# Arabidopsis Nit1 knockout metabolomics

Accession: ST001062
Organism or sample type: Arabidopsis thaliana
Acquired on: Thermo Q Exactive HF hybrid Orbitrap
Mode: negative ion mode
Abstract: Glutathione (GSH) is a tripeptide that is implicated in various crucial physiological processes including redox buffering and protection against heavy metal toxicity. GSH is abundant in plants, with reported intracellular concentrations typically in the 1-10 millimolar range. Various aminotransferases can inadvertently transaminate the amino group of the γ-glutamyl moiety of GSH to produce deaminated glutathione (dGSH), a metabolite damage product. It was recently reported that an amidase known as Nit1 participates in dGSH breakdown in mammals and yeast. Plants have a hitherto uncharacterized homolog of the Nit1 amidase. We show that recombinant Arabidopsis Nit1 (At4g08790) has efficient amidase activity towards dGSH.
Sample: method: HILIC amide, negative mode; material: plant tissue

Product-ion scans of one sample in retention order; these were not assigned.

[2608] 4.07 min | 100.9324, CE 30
mz 73.0281 intensity 3; mz 73.9952 intensity 2; mz 76.0458 intensity 2; mz 100.9324 intensity 100

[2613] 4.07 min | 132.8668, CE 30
mz 71.0125 intensity 2; mz 72.9919 intensity 5; mz 75.0075 intensity 5; mz 115.0026 intensity 3; mz 132.8668 intensity 100

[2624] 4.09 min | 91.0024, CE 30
mz 58.2085 intensity 87; mz 67.7212 intensity 100

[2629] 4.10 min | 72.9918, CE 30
mz 56.5765 intensity 1; mz 57.9991 intensity 2; mz 62.7795 intensity 1; mz 72.9918 intensity 100

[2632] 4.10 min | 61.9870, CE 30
mz 61.9870 intensity 100

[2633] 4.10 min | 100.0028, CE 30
mz 72.9918 intensity 100

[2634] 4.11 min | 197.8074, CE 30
mz 160.8413 intensity 34; mz 162.8383 intensity 83; mz 197.8074 intensity 100

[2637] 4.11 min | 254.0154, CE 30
mz 61.9870 intensity 100

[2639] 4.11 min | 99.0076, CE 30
mz 71.0125 intensity 100; mz 84.0384 intensity 4; mz 99.0076 intensity 22

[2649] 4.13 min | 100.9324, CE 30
mz 55.9224 intensity 2; mz 73.0285 intensity 3; mz 100.9324 intensity 100

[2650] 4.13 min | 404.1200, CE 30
mz 61.9870 intensity 100

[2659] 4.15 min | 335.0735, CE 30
mz 61.9870 intensity 100

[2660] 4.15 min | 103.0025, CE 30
mz 59.0125 intensity 100; mz 103.0022 intensity 6

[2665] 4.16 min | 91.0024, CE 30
mz 68.7860 intensity 100

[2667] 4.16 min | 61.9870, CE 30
mz 61.9870 intensity 100

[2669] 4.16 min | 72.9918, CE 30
mz 51.4393 intensity 1; mz 72.9918 intensity 100

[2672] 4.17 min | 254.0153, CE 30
mz 61.9870 intensity 100

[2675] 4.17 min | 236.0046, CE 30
mz 61.9870 intensity 100; mz 142.9976 intensity 9

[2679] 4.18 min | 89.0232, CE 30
mz 50.7803 intensity 2; mz 59.0126 intensity 16; mz 71.0126 intensity 10; mz 74.4776 intensity 2; mz 75.4252 intensity 2; mz 89.0232 intensity 100

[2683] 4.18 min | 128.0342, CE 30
mz 82.0286 intensity 2; mz 128.0342 intensity 100

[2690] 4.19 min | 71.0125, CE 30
mz 53.0019 intensity 11; mz 68.9969 intensity 3; mz 71.0125 intensity 100

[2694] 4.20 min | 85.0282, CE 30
mz 51.3097 intensity 8; mz 55.0176 intensity 100; mz 57.0333 intensity 50; mz 68.7516 intensity 9; mz 85.0282 intensity 44

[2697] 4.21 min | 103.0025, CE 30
mz 59.0125 intensity 100; mz 103.0025 intensity 7

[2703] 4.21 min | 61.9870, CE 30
mz 61.9870 intensity 100

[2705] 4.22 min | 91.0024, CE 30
mz 60.6040 intensity 100; mz 63.6897 intensity 93; mz 64.4219 intensity 79

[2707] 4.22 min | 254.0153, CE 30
mz 61.9870 intensity 100

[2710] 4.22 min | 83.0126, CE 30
mz 55.0176 intensity 78; mz 71.0128 intensity 5; mz 83.0126 intensity 100

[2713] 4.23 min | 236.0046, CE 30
mz 61.9870 intensity 100; mz 142.9976 intensity 11

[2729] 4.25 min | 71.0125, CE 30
mz 53.0020 intensity 11; mz 68.9969 intensity 4; mz 71.0126 intensity 100

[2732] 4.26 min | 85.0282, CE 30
mz 55.0176 intensity 100; mz 56.4338 intensity 5; mz 57.0332 intensity 54; mz 58.5202 intensity 5; mz 79.8642 intensity 5; mz 85.0283 intensity 36

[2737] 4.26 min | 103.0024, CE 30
mz 59.0125 intensity 100; mz 103.0024 intensity 5

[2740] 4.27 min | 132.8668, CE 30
mz 71.0125 intensity 1; mz 72.9919 intensity 4; mz 75.0074 intensity 4; mz 115.0027 intensity 3; mz 132.8668 intensity 100

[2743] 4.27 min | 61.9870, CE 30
mz 61.9870 intensity 100

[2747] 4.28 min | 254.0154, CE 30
mz 61.9870 intensity 100

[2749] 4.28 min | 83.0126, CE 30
mz 55.0176 intensity 78; mz 71.0126 intensity 3; mz 83.0126 intensity 100

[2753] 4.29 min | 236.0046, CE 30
mz 61.9870 intensity 100; mz 142.9977 intensity 11

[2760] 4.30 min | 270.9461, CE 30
mz 78.9176 intensity 100

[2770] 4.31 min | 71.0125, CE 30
mz 53.0019 intensity 12; mz 68.9968 intensity 4; mz 71.0125 intensity 100

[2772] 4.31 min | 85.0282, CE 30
mz 55.0176 intensity 100; mz 57.0332 intensity 54; mz 62.9112 intensity 6; mz 71.0127 intensity 6; mz 85.0283 intensity 39

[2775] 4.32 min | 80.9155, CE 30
mz 80.9156 intensity 100

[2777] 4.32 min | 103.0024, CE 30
mz 59.0125 intensity 100; mz 103.0023 intensity 5

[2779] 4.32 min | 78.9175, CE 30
mz 78.9176 intensity 100

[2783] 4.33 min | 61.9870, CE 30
mz 61.9870 intensity 100

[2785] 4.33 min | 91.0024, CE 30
mz 59.5943 intensity 94; mz 60.2090 intensity 100

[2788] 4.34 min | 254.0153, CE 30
mz 61.9870 intensity 100

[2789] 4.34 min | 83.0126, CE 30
mz 55.0176 intensity 87; mz 71.0127 intensity 4; mz 83.0126 intensity 100

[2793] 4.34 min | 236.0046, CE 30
mz 61.9870 intensity 100; mz 142.9976 intensity 10

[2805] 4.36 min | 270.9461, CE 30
mz 78.9176 intensity 100

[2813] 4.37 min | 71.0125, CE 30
mz 53.0019 intensity 12; mz 68.9969 intensity 4; mz 71.0125 intensity 100

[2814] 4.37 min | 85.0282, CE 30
mz 55.0176 intensity 100; mz 57.0333 intensity 71; mz 72.0855 intensity 9; mz 85.0283 intensity 58

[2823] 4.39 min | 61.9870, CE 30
mz 61.9870 intensity 100

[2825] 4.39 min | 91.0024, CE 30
mz 50.8978 intensity 91; mz 51.4231 intensity 88; mz 51.6780 intensity 94; mz 52.5401 intensity 100; mz 53.8952 intensity 99

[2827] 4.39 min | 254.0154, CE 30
mz 61.9870 intensity 100

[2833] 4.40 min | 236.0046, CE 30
mz 61.9870 intensity 100; mz 142.9977 intensity 10

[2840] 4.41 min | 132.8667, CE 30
mz 71.0126 intensity 1; mz 72.9918 intensity 8; mz 75.0075 intensity 7; mz 115.0026 intensity 1; mz 132.8667 intensity 100

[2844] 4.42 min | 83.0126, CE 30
mz 50.3031 intensity 4; mz 55.0176 intensity 78; mz 58.7081 intensity 5; mz 64.0646 intensity 5; mz 83.0126 intensity 100

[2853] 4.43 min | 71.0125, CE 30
mz 53.0020 intensity 11; mz 68.9968 intensity 4; mz 71.0125 intensity 100

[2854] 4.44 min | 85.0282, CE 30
mz 55.0176 intensity 100; mz 57.0333 intensity 58; mz 85.0284 intensity 14

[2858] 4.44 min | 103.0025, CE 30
mz 59.0125 intensity 100; mz 103.0024 intensity 5

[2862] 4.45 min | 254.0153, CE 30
mz 61.9870 intensity 100

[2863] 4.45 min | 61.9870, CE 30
mz 61.9870 intensity 100

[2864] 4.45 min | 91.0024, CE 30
mz 89.4762 intensity 100

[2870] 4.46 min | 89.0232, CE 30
mz 59.0125 intensity 35; mz 60.9919 intensity 8; mz 71.0124 intensity 10; mz 89.0231 intensity 100

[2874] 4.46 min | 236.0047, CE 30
mz 61.9870 intensity 100; mz 142.9976 intensity 11

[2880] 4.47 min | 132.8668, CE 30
mz 71.0124 intensity 1; mz 72.9918 intensity 7; mz 75.0076 intensity 6; mz 115.0025 intensity 3; mz 132.8668 intensity 100

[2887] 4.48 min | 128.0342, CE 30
mz 82.0285 intensity 1; mz 128.0342 intensity 100

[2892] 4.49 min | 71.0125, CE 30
mz 53.0019 intensity 10; mz 68.9970 intensity 5; mz 71.0125 intensity 100

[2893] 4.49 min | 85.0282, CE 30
mz 55.0176 intensity 100; mz 57.0333 intensity 89; mz 81.9519 intensity 18; mz 85.0282 intensity 98

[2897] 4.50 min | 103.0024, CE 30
mz 59.0125 intensity 100; mz 103.0026 intensity 4

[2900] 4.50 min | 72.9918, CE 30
mz 54.1071 intensity 4; mz 72.9918 intensity 100

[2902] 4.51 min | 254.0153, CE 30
mz 61.9870 intensity 100

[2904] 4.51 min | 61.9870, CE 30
mz 61.9870 intensity 100

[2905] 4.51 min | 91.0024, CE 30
mz 80.1011 intensity 100

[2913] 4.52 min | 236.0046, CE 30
mz 61.9870 intensity 100; mz 142.9976 intensity 10

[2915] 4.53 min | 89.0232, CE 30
mz 53.0916 intensity 4; mz 53.5443 intensity 4; mz 59.0126 intensity 23; mz 72.9314 intensity 6; mz 89.0231 intensity 100

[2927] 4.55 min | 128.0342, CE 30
mz 82.0282 intensity 2; mz 128.0342 intensity 100

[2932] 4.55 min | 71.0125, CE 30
mz 53.0019 intensity 11; mz 68.9969 intensity 3; mz 69.0547 intensity 1; mz 71.0125 intensity 100

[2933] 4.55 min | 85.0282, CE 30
mz 50.0489 intensity 23; mz 55.0177 intensity 100; mz 57.0336 intensity 37; mz 85.0280 intensity 44

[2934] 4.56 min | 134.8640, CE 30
mz 134.8392 intensity 1; mz 134.8643 intensity 100; mz 134.8936 intensity 11; mz 135.0494 intensity 2

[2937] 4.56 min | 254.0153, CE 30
mz 61.9870 intensity 100

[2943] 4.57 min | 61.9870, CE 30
mz 61.9870 intensity 100

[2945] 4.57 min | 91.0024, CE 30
mz 53.5680 intensity 95; mz 62.7495 intensity 100

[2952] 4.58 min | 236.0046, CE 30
mz 61.9870 intensity 100; mz 142.9977 intensity 10

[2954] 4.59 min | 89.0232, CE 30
mz 59.0127 intensity 26; mz 66.3015 intensity 5; mz 71.0128 intensity 6; mz 72.7336 intensity 5; mz 89.0232 intensity 100

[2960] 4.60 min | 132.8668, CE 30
mz 71.0125 intensity 1; mz 72.9918 intensity 5; mz 75.0075 intensity 5; mz 115.0026 intensity 3; mz 132.8668 intensity 100

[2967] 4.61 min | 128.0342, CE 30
mz 82.0287 intensity 4; mz 128.0342 intensity 100

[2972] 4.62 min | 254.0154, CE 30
mz 61.9870 intensity 100

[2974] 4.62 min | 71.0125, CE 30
mz 53.0019 intensity 12; mz 68.9969 intensity 3; mz 71.0125 intensity 100

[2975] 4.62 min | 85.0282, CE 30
mz 53.7906 intensity 17; mz 55.0177 intensity 100; mz 57.0333 intensity 91; mz 60.7366 intensity 18; mz 65.1260 intensity 17; mz 76.1381 intensity 19; mz 83.4562 intensity 20; mz 85.0282 intensity 36

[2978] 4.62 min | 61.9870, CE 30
mz 61.9870 intensity 100

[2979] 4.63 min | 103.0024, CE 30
mz 59.0125 intensity 100; mz 103.0025 intensity 8

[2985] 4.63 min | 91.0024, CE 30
mz 59.6792 intensity 85; mz 61.3742 intensity 100; mz 64.1682 intensity 99; mz 76.6070 intensity 76; mz 78.4755 intensity 83; mz 86.8548 intensity 88

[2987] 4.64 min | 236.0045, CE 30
mz 61.9870 intensity 100; mz 142.9976 intensity 11

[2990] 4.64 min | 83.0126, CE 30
mz 55.0176 intensity 72; mz 83.0126 intensity 100

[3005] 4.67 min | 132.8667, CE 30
mz 71.0126 intensity 2; mz 72.9917 intensity 2; mz 75.0075 intensity 2; mz 115.0025 intensity 4; mz 132.8668 intensity 100

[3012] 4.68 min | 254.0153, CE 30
mz 61.9870 intensity 100

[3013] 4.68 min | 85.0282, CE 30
mz 55.0176 intensity 100; mz 57.0333 intensity 63; mz 85.0281 intensity 49

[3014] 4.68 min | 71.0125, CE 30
mz 53.0019 intensity 11; mz 68.9969 intensity 3; mz 71.0125 intensity 100

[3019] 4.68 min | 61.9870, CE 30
mz 61.9870 intensity 100

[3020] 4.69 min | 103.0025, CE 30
mz 59.0125 intensity 100; mz 103.0027 intensity 5
